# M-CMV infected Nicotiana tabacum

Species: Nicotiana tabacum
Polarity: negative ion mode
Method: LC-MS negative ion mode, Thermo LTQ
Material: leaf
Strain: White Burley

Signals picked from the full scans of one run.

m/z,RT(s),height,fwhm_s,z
527.5,302,2.5e3,3,1
801.4,302,1.1e3,4,-
778.7,302,1.1e3,4,-
710.5,302,9.7e2,4,-
625.6,302,9.6e2,6,-
261.2,302,8.4e2,6,-
815.8,302,7.8e2,5,-
726.5,302,7.3e2,5,-
221.3,302,5.1e3,2,-
385.1,302,3.5e3,2,1
251.0,302,3.1e3,9,-
235.2,302,3.0e3,2,-
420.8,302,1.8e3,4,-
443.1,302,1.6e3,4,-
461.4,302,1.4e3,8,-
583.5,302,1.4e3,5,-
807.5,302,1.2e3,8,-
755.4,302,9.6e2,3,-
862.4,302,9.2e2,6,-
500.4,302,9.0e2,13,-
549.4,302,8.9e2,9,-
416.3,302,8.7e2,6,-
240.2,302,8.3e2,4,-
712.8,302,7.8e2,12,-
619.3,302,7.4e2,4,-
697.2,303,3.7e3,2,-
491.4,303,3.6e3,3,1
707.4,303,3.4e3,3,1
427.2,303,2.7e3,2,-
449.5,303,2.1e3,3,-
421.1,303,1.2e3,5,-
469.4,303,1.1e3,4,-
671.5,303,1.1e3,16,-
568.4,303,8.3e2,7,-
604.4,303,8.2e2,5,-
405.4,303,8.0e2,5,-
474.8,303,5.9e3,2,-
451.4,303,3.5e3,2,-
412.8,303,3.0e3,2,-
305.3,303,2.2e3,3,-
631.5,303,1.7e3,6,-
632.6,303,1.2e3,4,-
663.4,303,1.1e3,6,-
376.5,303,1.0e3,3,-
417.3,303,9.9e2,4,-
478.5,303,8.8e2,4,-
423.2,303,7.9e2,7,-
770.8,303,7.8e2,6,1
485.4,304,4.6e3,2,1
603.4,304,1.2e3,2,-
663.2,304,1.1e3,4,-
368.4,304,8.1e2,10,-
523.3,304,4.7e3,3,-
831.8,304,4.6e3,3,-
380.4,304,2.2e3,6,-
411.2,304,1.4e3,8,-
286.5,304,1.3e3,7,-
212.3,304,9.3e2,5,-
306.3,304,8.2e2,3,-
407.3,304,8.1e2,3,-
471.4,304,7.9e2,5,-
280.4,305,3.4e3,3,-
287.3,305,2.0e3,3,-
370.7,305,1.5e3,6,-
665.4,305,1.5e3,8,-
592.6,305,1.1e3,6,-
581.2,305,1.1e3,7,-
672.7,305,8.2e2,7,-
340.4,305,2.1e3,8,-
567.2,305,1.9e3,4,-
627.5,305,1.6e3,7,1
388.5,305,1.2e3,16,-
508.6,305,1.1e3,8,-
362.5,305,8.9e2,6,-
859.7,306,4.0e3,4,-
651.5,306,2.2e3,8,-
433.4,306,2.2e3,3,1
594.3,306,1.2e3,4,-
462.5,306,9.2e2,4,-
750.6,306,8.4e2,5,-
791.6,306,5.6e3,4,-
501.3,306,3.3e3,4,-
697.2,306,3.2e3,2,-
545.3,306,3.1e3,3,1
579.2,306,2.1e3,2,-
626.5,306,1.7e3,2,-
696.5,306,1.4e3,6,-
689.2,306,1.3e3,4,-
648.5,306,1.2e3,10,-
827.6,306,1.2e3,2,-
335.3,307,4.0e3,2,-
364.7,307,3.8e3,2,-
580.2,307,2.0e3,5,-
593.4,307,1.3e3,10,-
514.6,307,1.3e3,4,-
930.9,307,1.2e3,4,-
883.2,307,1.2e3,5,-
807.8,307,1.1e3,3,-
472.8,307,7.4e2,4,-
285.2,307,3.6e3,3,-
396.6,307,2.9e3,3,-
668.5,307,1.1e3,5,-
463.5,307,1.1e3,3,-
711.4,307,9.3e2,7,-
925.8,307,9.1e2,10,-
350.3,307,8.8e2,9,-
753.9,307,7.7e2,3,-
876.4,307,7.4e2,8,-
252.1,307,7.3e2,7,-
583.4,308,2.4e3,3,-
428.6,308,2.2e3,6,-
376.2,308,1.3e3,5,-
370.3,308,9.9e2,8,-
327.3,308,4.7e3,11,-
322.2,308,3.7e3,2,-
111.2,308,2.8e3,11,-
377.3,308,2.7e3,3,-
393.2,308,1.9e3,9,-
413.4,308,1.5e3,4,-
502.4,308,1.4e3,3,-
589.3,308,1.1e3,6,-
669.6,308,9.2e2,5,-
857.1,308,2.0e3,4,-
649.6,308,2.0e3,3,1
237.2,308,1.8e3,3,-
625.3,308,1.2e3,7,-
457.3,308,1.1e3,6,-
467.3,308,1.1e3,6,-
884.3,308,1.0e3,8,-
585.4,308,9.3e2,5,-
633.4,308,8.7e2,2,-
240.2,308,8.6e2,6,-
204.4,308,8.5e2,8,-
539.5,308,8.2e2,5,-
524.4,308,8.2e2,4,-
695.1,308,7.9e2,5,-
288.2,309,4.4e3,1,-
699.4,309,4.4e3,2,-
206.3,309,3.3e3,2,-
621.3,309,1.6e3,3,-
480.5,309,1.2e3,9,-
928.1,309,1.1e3,6,-
504.4,309,8.1e2,8,-
797.9,309,3.3e3,4,-
443.3,309,2.6e3,3,-
882.2,309,2.4e3,4,-
698.7,309,2.3e3,2,-
215.2,309,2.0e3,3,-
306.4,309,1.8e3,3,-
378.3,309,1.7e3,11,-
289.4,309,1.5e3,3,-
390.5,309,8.6e2,9,-
478.6,309,8.6e2,4,-
441.4,309,8.5e2,13,-
351.3,310,2.5e3,12,-
342.5,310,2.2e3,7,-
903.3,310,1.8e3,6,-
929.6,310,1.7e3,8,-
160.1,310,1.3e3,8,-
249.2,310,4.9e3,2,-
485.4,310,1.8e3,2,-
849.4,310,1.5e3,9,-
431.4,310,1.1e3,10,-
618.4,310,1.1e3,3,-
816.4,311,1.6e3,8,-
379.3,311,1.5e3,9,-
895.3,311,1.0e3,13,-
570.1,311,8.1e2,5,-
655.3,311,7.4e2,4,-
612.8,311,2.8e3,2,1
328.5,311,1.8e3,11,-
689.4,311,1.8e3,6,-
393.8,311,1.5e3,3,-
773.5,311,1.4e3,4,-
543.5,311,1.0e3,11,-
425.1,311,8.6e2,4,-
628.6,311,7.8e2,7,-
325.3,312,3.8e3,4,-
611.4,312,2.2e3,2,-
696.8,312,1.9e3,5,-
930.3,312,1.5e3,4,1
363.2,312,1.5e3,11,-
523.5,312,1.4e3,2,-
320.6,312,4.7e3,4,-
921.5,312,3.8e3,3,-
455.4,312,2.7e3,2,-
324.4,312,2.1e3,2,-
460.5,312,1.4e3,3,-
444.7,312,1.3e3,4,-
437.4,312,1.3e3,4,-
368.6,312,1.3e3,5,-
653.4,312,9.8e2,16,-
549.4,312,9.6e2,5,-
435.3,312,8.3e2,16,-
713.3,312,8.2e2,5,-
896.5,312,7.6e2,5,-
571.3,312,7.6e2,9,-
317.4,313,4.6e3,4,-
579.2,313,4.1e3,2,-
859.1,313,3.4e3,6,-
505.5,313,3.3e3,3,-
393.0,313,3.0e3,6,-
290.3,313,2.5e3,3,-
387.2,313,2.0e3,3,-
581.4,313,1.4e3,2,-
266.4,313,1.2e3,2,-
364.4,313,1.2e3,5,-
362.3,313,1.1e3,5,-
520.6,313,9.4e2,5,-
453.4,313,8.3e2,8,-
410.4,313,8.2e2,5,-
894.5,313,7.8e2,6,-
649.0,313,5.6e3,2,-
383.4,313,5.5e3,2,-
382.5,313,4.1e3,4,-
319.5,313,3.5e3,13,-
365.4,313,3.4e3,2,-
278.3,313,3.1e3,2,-
307.3,313,2.9e3,3,-
451.4,313,2.8e3,2,1
384.3,313,2.6e3,3,-
537.2,313,2.1e3,5,-
867.7,313,1.9e3,6,-
629.5,313,1.9e3,4,-
308.3,313,1.4e3,2,-
697.4,313,1.3e3,5,-
797.4,313,1.3e3,4,-
416.3,313,8.9e2,6,-
557.4,313,7.8e2,9,-
176.2,313,7.7e2,8,-
651.6,314,1.9e3,5,-
639.4,314,8.8e2,5,-
487.5,314,3.1e3,2,-
391.3,314,1.9e3,4,-
467.4,314,1.2e3,2,-
192.3,314,9.5e2,5,-
551.3,315,4.1e3,2,-
369.4,315,2.2e3,4,-
411.4,315,1.2e3,10,-
853.5,315,9.6e2,8,-
726.8,315,9.6e2,9,-
866.2,315,8.9e2,9,-
414.7,315,2.0e3,8,-
881.2,315,1.2e3,5,-
638.7,315,9.9e2,4,-
707.0,315,9.3e2,4,-
690.5,315,9.1e2,2,-
563.5,315,8.4e2,4,-
643.6,315,8.2e2,3,-
204.4,315,8.0e2,4,-
952.9,315,7.9e2,3,-
211.2,316,2.2e3,10,-
372.5,316,2.1e3,5,-
906.2,316,1.1e3,5,-
430.2,316,9.9e2,3,-
890.3,316,7.7e2,7,-
140.0,316,7.5e2,4,-
315.4,316,5.0e3,2,1
489.6,316,2.4e3,2,-
930.0,316,2.2e3,2,-
529.4,316,2.2e3,2,-
398.4,316,1.9e3,7,-
374.6,316,1.7e3,3,-
903.6,316,1.7e3,6,-
652.7,316,1.5e3,5,-
810.5,316,1.0e3,8,-
418.5,316,9.3e2,13,-
926.2,316,8.4e2,4,-
259.3,316,7.4e2,2,-
429.1,317,2.0e3,3,-
488.5,317,1.2e3,11,-
624.9,317,4.2e3,3,-
662.0,317,2.1e3,4,-
795.3,317,1.8e3,6,-
394.3,317,1.5e3,8,-
409.4,317,1.4e3,6,-
889.6,317,1.2e3,5,-
797.7,317,8.5e2,3,-
383.4,317,2.6e3,4,-
111.1,317,2.5e3,4,-
501.4,317,1.7e3,6,-
623.0,317,1.7e3,4,-
423.3,317,1.5e3,4,-
390.4,317,8.0e2,3,-
233.2,318,5.0e3,2,-
874.4,318,3.1e3,8,-
506.5,318,2.4e3,5,-
306.6,318,2.4e3,2,-
803.4,318,1.9e3,5,-
393.7,318,1.5e3,2,-
85.0,318,1.3e3,5,-
243.2,318,5.9e3,4,-
596.6,318,4.9e3,2,-
349.3,318,4.1e3,3,-
933.0,318,3.7e3,3,-
358.3,318,3.1e3,3,-
380.7,318,2.7e3,4,-
354.6,318,2.6e3,2,-
675.4,318,2.5e3,2,-
673.4,318,2.0e3,3,-
370.6,318,1.8e3,4,-
657.5,318,1.6e3,2,-
416.4,318,1.4e3,3,-
365.5,319,5.0e3,2,1
397.3,319,3.8e3,6,-
398.7,319,3.7e3,4,-
681.0,319,3.7e3,3,-
352.7,319,3.3e3,2,-
932.2,319,3.3e3,2,-
886.3,319,2.7e3,5,-
929.9,319,2.2e3,6,1
742.6,319,2.0e3,6,1
626.0,319,1.6e3,4,-
700.6,319,1.3e3,2,-
362.5,319,1.1e3,6,-
676.1,319,9.1e2,4,-
440.6,319,7.7e2,4,-
250.4,319,4.7e3,4,-
809.4,319,2.2e3,5,-
867.7,319,1.8e3,3,-
671.2,319,1.6e3,3,-
523.7,319,1.3e3,5,-
364.5,319,1.2e3,4,-
237.3,320,3.7e3,3,-
398.4,320,2.8e3,4,-
930.3,320,1.9e3,3,1
527.5,320,1.6e3,5,-
830.4,320,2.7e3,8,-
779.2,320,1.9e3,4,-
854.7,320,1.8e3,8,-
170.2,320,1.4e3,19,-
275.2,320,1.3e3,9,-
813.7,320,8.0e2,3,-
864.1,321,3.6e3,4,-
303.3,321,3.4e3,4,-
391.6,321,2.7e3,5,-
970.8,321,2.5e3,2,-
770.7,321,2.5e3,5,-
793.2,321,2.3e3,6,-
731.6,321,2.1e3,3,-
274.3,321,2.0e3,3,-
128.1,321,2.0e3,42,-
513.3,321,1.8e3,5,-
507.2,321,1.5e3,3,-
544.6,321,1.3e3,3,-
839.9,321,1.1e3,4,-
829.4,321,1.0e3,4,-
355.1,321,5.9e3,3,1
305.3,321,5.5e3,2,-
458.7,321,4.1e3,2,-
750.5,321,2.4e3,8,-
439.4,321,2.1e3,5,-
867.3,321,1.8e3,6,-
494.6,321,9.6e2,3,-
203.1,322,2.3e3,1,-
665.0,322,2.3e3,2,-
207.2,322,2.2e3,4,-
782.5,322,1.6e3,5,-
688.0,322,1.6e3,4,-
577.5,322,4.1e3,3,-
141.1,322,2.2e3,24,-
160.1,322,1.5e3,6,-
420.6,322,1.4e3,2,-
614.7,322,1.1e3,4,-
541.4,322,1.1e3,5,-
195.2,322,1.0e3,4,-
866.2,322,9.2e2,4,-
395.2,322,5.5e3,2,1
251.2,322,3.4e3,2,-
757.0,322,2.6e3,4,-
409.4,322,2.3e3,4,-
580.1,322,1.6e3,3,-
479.5,322,1.2e3,12,-
657.5,323,5.8e3,2,-
790.8,323,5.0e3,5,-
263.3,323,4.4e3,3,-
875.9,323,4.1e3,4,-
431.5,323,3.9e3,3,1
355.4,323,3.8e3,7,-
371.3,323,3.5e3,11,-
665.9,323,1.9e3,2,-
714.8,323,1.7e3,5,-
716.0,323,1.5e3,5,-
838.4,323,1.2e3,3,-
878.4,323,1.1e3,4,-
481.4,323,4.0e3,3,-
610.6,323,2.3e3,6,-
174.1,323,1.9e3,21,-
681.7,323,1.4e3,7,-
687.1,323,1.3e3,3,-
754.8,323,8.5e2,4,-
750.8,324,3.8e3,5,-
421.4,324,3.7e3,3,-
489.5,324,2.6e3,3,-
493.5,324,1.8e3,8,-
701.7,324,1.8e3,3,-
453.5,324,1.2e3,3,-
749.7,324,1.2e3,3,-
794.3,324,5.8e3,9,-
658.6,324,4.7e3,3,-
